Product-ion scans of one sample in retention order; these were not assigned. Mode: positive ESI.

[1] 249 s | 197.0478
# m/z,Int. %
98.018,5
100.032,7
114.009,5
123.064,5
132.970,4
154.015,4
158.885,4
169.064,18
173.909,4
178.965,5
197.047,100

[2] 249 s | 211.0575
# m/z,Int. %
86.062,18
98.018,8
114.043,6
116.938,3
118.951,2
142.933,3
150.952,4
153.973,3
154.012,4
155.910,3
156.100,3
161.933,3
172.870,3
183.077,15
187.031,5
194.997,3
200.949,4
211.057,100

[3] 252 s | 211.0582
# m/z,Int. %
86.061,21
98.019,17
102.927,3
113.023,8
114.040,5
116.936,3
130.940,4
152.891,6
152.993,3
154.010,16
155.017,2
155.096,7
161.943,4
165.067,5
183.076,2
194.038,6
211.057,100

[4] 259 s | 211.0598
# m/z,Int. %
86.061,13
99.023,2
109.032,2
110.018,3
126.032,2
127.036,2
138.066,6
139.078,4
140.147,1
152.007,2
154.010,10
165.070,3
166.051,3
177.054,3
183.080,4
194.036,4
211.058,100

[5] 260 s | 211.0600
# m/z,Int. %
86.063,19
98.022,5
99.022,3
113.022,6
114.045,3
149.884,3
153.007,6
154.012,6
168.062,4
169.033,2
189.008,5
190.892,4
193.046,5
206.936,5
211.061,100

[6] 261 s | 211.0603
# m/z,Int. %
86.062,18
88.915,5
98.017,4
102.931,3
111.011,3
113.028,3
137.048,4
138.078,3
154.015,5
155.094,11
167.073,4
168.940,6
175.004,5
183.077,13
192.985,4
199.926,3
206.793,3
211.061,100

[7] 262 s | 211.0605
# m/z,Int. %
84.920,3
86.024,6
86.063,20
98.021,6
112.977,3
114.048,3
123.031,2
127.034,2
138.069,6
153.001,3
154.015,3
154.936,4
155.089,3
167.963,3
183.047,4
183.076,11
184.080,2
211.061,100

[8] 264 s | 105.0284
# m/z,Int. %
79.024,6
89.986,14
95.007,5
105.028,100

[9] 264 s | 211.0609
# m/z,Int. %
79.020,2
86.063,14
98.021,7
119.906,2
125.996,4
128.020,3
138.078,2
140.088,3
150.977,3
151.001,3
153.010,2
154.017,3
155.090,4
171.005,3
181.900,3
197.922,2
200.046,3
211.060,100

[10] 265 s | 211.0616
# m/z,Int. %
86.062,30
95.010,5
97.064,3
98.020,4
100.995,3
114.044,23
130.948,4
138.072,7
140.087,5
153.008,4
154.015,5
167.090,5
174.039,4
183.081,7
184.083,5
184.978,5
193.022,4
211.062,100

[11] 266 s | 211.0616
# m/z,Int. %
84.926,5
86.065,41
98.022,3
111.982,4
114.047,13
129.927,5
141.947,7
151.017,4
153.007,17
153.992,6
154.013,12
155.019,6
157.101,5
169.883,3
180.993,5
183.074,13
185.073,4
211.062,100

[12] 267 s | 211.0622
# m/z,Int. %
84.927,5
86.063,23
87.061,5
98.024,8
114.045,13
127.024,6
151.964,6
153.998,12
154.017,6
161.007,4
167.886,6
183.082,14
186.854,3
191.972,5
194.037,6
199.018,5
209.042,5
211.064,100

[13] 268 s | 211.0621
# m/z,Int. %
86.032,4
86.065,11
98.000,4
98.021,11
114.047,10
130.956,5
137.019,7
138.076,4
143.020,5
154.018,5
155.020,4
155.106,6
168.065,4
183.078,9
192.989,4
194.899,5
205.956,4
211.062,100

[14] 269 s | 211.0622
# m/z,Int. %
86.063,30
87.058,2
87.067,3
93.036,5
98.016,4
124.011,4
127.035,3
138.072,10
150.847,5
155.018,4
155.081,5
182.915,2
183.080,16
194.879,3
206.859,3
209.004,3
211.063,100

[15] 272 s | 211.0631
# m/z,Int. %
77.903,3
84.923,2
86.062,6
98.023,6
114.047,10
126.032,3
137.003,4
138.073,5
154.011,3
155.019,2
166.930,4
168.046,2
170.888,2
183.078,11
194.038,3
198.888,4
211.063,100

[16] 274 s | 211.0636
# m/z,Int. %
76.897,3
85.002,3
86.026,3
86.062,17
98.022,10
114.025,4
114.044,3
126.987,4
130.977,4
138.075,7
153.984,5
154.010,3
166.025,3
183.082,6
183.933,4
193.065,4
204.904,3
211.063,100

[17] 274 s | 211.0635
# m/z,Int. %
80.017,5
86.064,13
98.013,4
104.995,4
113.028,4
114.051,7
122.020,5
125.943,8
138.076,7
140.094,3
143.917,4
153.008,11
154.012,3
155.093,5
169.879,4
169.979,4
183.088,14
211.062,100

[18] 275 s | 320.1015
# m/z,Int. %
84.928,6
85.068,5
95.046,7
120.035,94
132.936,7
138.082,5
149.003,9
155.081,22
166.023,100
167.023,13
173.018,5
190.900,4
241.983,6
249.779,4
254.939,5
270.987,5
300.955,7
312.908,6

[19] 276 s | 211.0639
# m/z,Int. %
86.065,8
87.060,4
98.022,10
100.027,4
122.034,4
125.936,4
127.039,4
138.076,9
143.942,2
151.027,2
153.002,9
154.016,10
166.061,5
169.961,4
183.064,3
186.930,3
202.876,6
211.064,100

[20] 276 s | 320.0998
# m/z,Int. %
95.051,8
107.997,9
118.974,10
120.035,100
121.035,6
135.920,11
140.013,10
144.979,8
166.023,95
168.150,8
181.804,10
192.930,14
193.059,9
196.004,9
227.901,8
240.029,10
252.991,10
305.889,8

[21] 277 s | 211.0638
# m/z,Int. %
81.996,2
84.051,3
86.065,12
98.022,9
102.971,3
138.072,2
154.003,2
154.024,3
156.903,2
167.875,3
183.083,5
187.000,8
205.949,3
211.064,100

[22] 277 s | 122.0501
# m/z,Int. %
103.017,7
105.031,100
113.918,7
117.914,6
122.049,22

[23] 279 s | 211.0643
# m/z,Int. %
86.064,15
87.065,3
97.997,3
110.019,4
138.074,11
153.007,3
154.016,3
155.016,4
181.063,4
183.076,7
183.163,6
211.064,100

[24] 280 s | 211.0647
# m/z,Int. %
84.929,4
86.062,7
98.023,3
114.048,4
126.032,3
138.073,20
154.015,8
155.090,6
167.043,3
167.101,3
171.046,4
183.081,16
195.042,4
211.064,100

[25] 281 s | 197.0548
# m/z,Int. %
82.033,4
98.023,10
115.909,6
125.034,5
141.085,7
141.989,4
142.088,4
154.016,15
160.982,4
161.911,4
169.071,11
169.923,4
171.051,5
171.073,4
172.882,4
180.024,4
181.067,5
197.053,100

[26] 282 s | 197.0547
# m/z,Int. %
83.014,5
85.915,6
98.021,5
100.037,8
123.072,5
139.994,8
148.013,5
154.017,10
169.071,13
170.071,6
171.934,7
172.852,5
174.907,5
176.916,6
178.056,5
180.019,5
193.066,5
197.054,100

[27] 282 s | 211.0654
# m/z,Int. %
86.066,17
98.021,4
125.940,5
127.038,6
136.033,4
138.079,11
153.898,4
154.016,12
155.083,4
168.077,5
183.081,6
184.954,4
185.893,6
187.924,7
194.977,6
211.063,100

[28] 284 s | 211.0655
# m/z,Int. %
83.037,5
84.933,7
96.044,6
98.031,4
114.028,6
114.050,6
127.037,4
137.005,3
138.076,4
148.954,7
155.093,5
165.945,4
168.862,3
169.032,5
183.081,13
192.975,3
211.065,100

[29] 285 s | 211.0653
# m/z,Int. %
86.050,5
86.065,7
93.014,8
98.023,25
114.048,24
115.048,5
125.056,7
126.031,6
127.041,6
137.021,12
140.089,9
149.889,9
167.943,6
170.896,8
176.944,7
183.084,10
187.022,11
211.064,100

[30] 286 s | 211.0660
# m/z,Int. %
86.064,11
87.062,4
90.870,3
98.023,13
110.031,3
113.029,3
138.077,4
140.092,9
147.873,4
150.923,3
154.017,23
155.919,5
171.054,4
180.010,4
187.007,5
194.048,6
211.065,100

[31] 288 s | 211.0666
# m/z,Int. %
81.004,2
86.051,4
86.066,14
98.026,5
99.027,5
121.030,6
135.049,5
138.080,5
151.922,10
154.000,4
155.104,3
168.013,6
183.085,6
184.998,4
185.889,4
187.009,9
202.961,5
211.067,100

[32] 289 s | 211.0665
# m/z,Int. %
81.039,3
86.064,15
88.917,3
98.026,8
114.053,11
129.882,3
131.884,5
138.078,3
151.021,3
154.016,10
155.024,4
156.015,4
169.043,3
177.007,4
187.007,5
194.047,6
199.964,7
211.067,100

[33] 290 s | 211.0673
# m/z,Int. %
80.922,8
86.066,13
87.030,7
98.023,12
126.033,8
136.951,4
138.074,13
140.095,9
151.986,7
154.016,13
166.063,6
168.020,7
168.077,6
183.080,14
209.047,3
211.068,100

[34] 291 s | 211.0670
# m/z,Int. %
84.927,4
86.061,6
96.046,5
98.025,9
98.074,5
113.031,4
143.943,3
154.022,11
158.949,5
162.929,3
167.091,3
189.010,6
211.067,100

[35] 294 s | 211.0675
# m/z,Int. %
86.066,14
98.025,10
109.026,6
114.060,6
126.027,4
153.994,6
154.017,17
155.095,7
166.017,3
182.828,3
183.085,11
184.087,5
184.997,4
204.855,3
211.068,100

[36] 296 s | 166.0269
# m/z,Int. %
84.930,18
95.047,6
102.933,7
103.018,8
107.007,8
108.006,7
120.036,100
124.034,5
125.044,7
126.028,8
131.001,17
139.074,5
143.943,8
147.040,10
148.995,7
149.056,10
151.943,10
154.004,7

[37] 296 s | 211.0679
# m/z,Int. %
86.040,3
86.063,27
98.024,13
99.027,7
99.046,5
112.055,4
114.049,6
125.027,6
127.055,3
137.017,6
138.078,3
148.957,4
154.017,8
178.957,7
187.016,5
195.025,4
211.068,100

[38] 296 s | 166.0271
# m/z,Int. %
79.024,12
84.929,52
86.905,10
86.943,11
107.011,20
110.964,12
116.929,12
120.014,10
120.035,100
121.039,8
133.024,13
141.004,11
152.011,12
154.019,12
161.011,14
161.943,12

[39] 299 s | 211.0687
# m/z,Int. %
86.047,9
86.067,8
98.026,6
114.052,4
138.077,2
140.091,3
148.957,2
149.892,4
154.017,2
155.099,4
166.998,4
168.008,3
183.083,17
183.952,2
184.086,3
184.983,2
197.025,2
211.069,100

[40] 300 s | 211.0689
# m/z,Int. %
86.065,12
98.024,5
113.031,3
114.052,13
129.065,5
133.964,4
137.024,5
138.080,4
143.953,7
150.983,3
153.997,4
154.019,6
155.098,7
165.040,4
183.084,9
184.085,4
185.003,4
211.067,100

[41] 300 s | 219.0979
# m/z,Int. %
111.075,10
145.053,8
151.999,12
160.927,5
171.894,6
176.932,5
187.021,9
194.894,8
200.934,7
202.033,8
203.064,12
214.946,15
219.096,100

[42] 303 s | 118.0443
# m/z,Int. %
75.896,4
104.903,14
118.045,100

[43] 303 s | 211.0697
# m/z,Int. %
84.923,6
86.066,13
98.022,10
138.080,17
140.095,6
154.023,3
155.018,4
155.093,4
166.059,6
169.023,6
182.980,4
183.091,10
184.927,7
184.976,5
193.010,4
194.046,5
195.038,5
211.069,100

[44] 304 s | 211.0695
# m/z,Int. %
86.064,26
87.058,2
87.927,6
98.024,4
115.913,3
118.024,5
127.035,2
127.043,4
154.019,6
155.105,3
158.003,3
170.897,2
183.083,14
183.144,5
185.100,5
202.924,3
211.070,100

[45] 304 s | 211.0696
# m/z,Int. %
84.931,5
86.064,13
98.025,9
114.039,3
125.936,6
138.090,6
151.057,5
155.022,4
165.796,4
165.889,4
166.064,2
169.040,3
176.924,4
183.085,4
184.086,7
185.094,4
194.046,4
211.070,100

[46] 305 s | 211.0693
# m/z,Int. %
81.042,4
86.065,16
98.023,5
110.059,4
114.050,3
138.083,4
138.910,4
153.055,4
155.107,5
164.012,5
165.083,3
167.088,3
180.896,4
183.083,8
190.955,4
194.052,3
197.059,5
211.071,100

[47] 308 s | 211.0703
# m/z,Int. %
85.904,5
86.064,23
98.026,11
127.041,11
130.890,6
138.078,11
183.083,9
184.083,8
192.037,7
195.046,7
200.958,5
211.072,100

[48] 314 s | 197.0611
# m/z,Int. %
98.028,11
112.075,5
118.900,8
124.072,4
137.981,9
141.091,9
149.885,5
154.028,8
167.128,7
169.061,6
169.079,10
171.935,3
191.041,7
197.063,100

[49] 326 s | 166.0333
# m/z,Int. %
78.904,11
84.931,43
85.934,10
116.995,11
117.111,5
119.917,11
120.042,100
124.047,10
128.941,5
132.008,19
136.988,5
143.942,7
161.955,11

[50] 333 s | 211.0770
# m/z,Int. %
80.924,4
86.068,12
92.872,3
98.027,5
114.058,13
151.040,5
153.017,4
154.160,2
166.048,3
168.002,3
171.937,5
173.027,3
183.092,25
185.070,7
185.103,4
211.078,100

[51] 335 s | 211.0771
# m/z,Int. %
86.067,10
98.028,10
114.057,5
125.035,4
128.051,6
138.088,7
150.018,4
153.018,4
154.023,3
155.107,6
166.068,5
177.030,4
183.081,5
193.068,5
211.078,100

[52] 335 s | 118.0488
# m/z,Int. %
76.904,10
105.978,10
112.920,8
118.050,100

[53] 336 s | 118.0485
# m/z,Int. %
94.915,8
118.049,100

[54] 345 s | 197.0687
# m/z,Int. %
98.030,14
116.933,5
124.065,8
134.921,8
140.903,5
148.907,6
149.919,5
153.001,5
153.023,7
154.026,20
159.937,5
167.918,5
177.977,5
197.069,100

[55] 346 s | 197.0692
# m/z,Int. %
81.000,6
98.030,15
114.063,5
118.909,5
137.033,6
140.009,4
140.904,5
153.083,4
154.027,15
155.928,4
156.045,3
169.084,11
172.924,5
186.895,4
197.070,100

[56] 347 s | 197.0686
# m/z,Int. %
84.008,4
98.029,7
119.918,5
125.928,7
132.953,7
141.100,10
143.021,7
145.953,5
146.915,4
148.915,5
154.027,5
154.917,7
155.028,9
164.008,5
169.065,7
169.085,14
181.058,5
197.069,100

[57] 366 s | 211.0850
# m/z,Int. %
86.074,16
89.036,5
98.033,11
114.060,5
115.061,2
139.092,3
150.024,3
154.029,5
157.977,3
166.021,4
167.112,5
168.093,5
181.084,3
183.097,7
184.102,3
192.009,2
194.061,2
211.084,100

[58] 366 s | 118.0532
# m/z,Int. %
91.025,4
94.040,10
94.919,13
102.027,4
104.912,5
118.052,100

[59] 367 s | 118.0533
# m/z,Int. %
76.910,12
94.905,11
94.919,12
103.993,7
118.053,100

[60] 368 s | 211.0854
# m/z,Int. %
86.073,10
98.031,3
99.023,3
114.058,6
155.114,6
166.073,3
181.948,2
183.075,3
183.098,10
194.071,2
211.086,100

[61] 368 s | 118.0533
# m/z,Int. %
76.912,8
94.914,15
105.988,8
112.923,4
118.053,100

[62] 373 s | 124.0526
# m/z,Int. %
79.034,13
87.020,9
95.029,12
96.018,9
106.045,18
119.929,8
124.054,100

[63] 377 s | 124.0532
# m/z,Int. %
106.045,27
115.931,9
116.939,8
122.043,11
124.052,100

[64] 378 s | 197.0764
# m/z,Int. %
98.040,5
100.043,5
115.927,5
116.941,6
127.924,5
137.026,7
141.099,5
152.026,5
153.025,6
154.032,5
164.122,11
169.094,6
173.937,7
178.070,7
192.860,13
192.931,10
194.908,5
197.078,100

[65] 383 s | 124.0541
# m/z,Int. %
83.039,7
106.047,7
116.941,15
118.933,5
124.054,100

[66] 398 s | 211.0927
# m/z,Int. %
86.073,13
98.037,11
138.099,6
144.066,4
150.974,2
154.034,5
154.906,5
168.037,7
183.098,3
211.093,100

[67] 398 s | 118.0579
# m/z,Int. %
76.915,12
78.911,5
94.923,9
96.972,10
104.910,6
114.919,5
118.057,100

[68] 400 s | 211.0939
# m/z,Int. %
86.075,19
98.034,2
100.055,3
126.045,4
138.095,7
151.040,4
152.105,4
154.034,6
155.106,5
183.105,4
187.923,7
211.094,100

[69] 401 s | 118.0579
# m/z,Int. %
76.914,7
94.920,7
96.989,6
111.927,4
112.941,6
118.058,100

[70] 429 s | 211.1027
# m/z,Int. %
86.078,8
96.062,3
98.044,12
122.062,3
137.042,4
154.041,5
167.016,3
183.110,3
186.976,4
211.103,100

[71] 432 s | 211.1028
# m/z,Int. %
86.081,15
114.067,10
126.051,7
138.102,10
155.127,7
183.113,4
211.101,100

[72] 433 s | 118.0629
# m/z,Int. %
76.914,6
78.914,4
94.924,25
104.918,4
118.062,100

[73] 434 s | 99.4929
# m/z,Int. %
87.987,43
96.990,100
97.988,25

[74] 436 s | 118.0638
# m/z,Int. %
76.919,6
94.925,11
112.932,5
118.064,100

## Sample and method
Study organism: Escherichia coli
MS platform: maXis 4G
Study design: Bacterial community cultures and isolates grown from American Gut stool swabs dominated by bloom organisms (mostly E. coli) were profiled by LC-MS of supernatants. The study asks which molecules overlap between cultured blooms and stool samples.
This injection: extract: solid-phase extraction, methanol eluate; medium: tryptic soy broth; material: culture supernatant
Study: AMG Bloom Attack
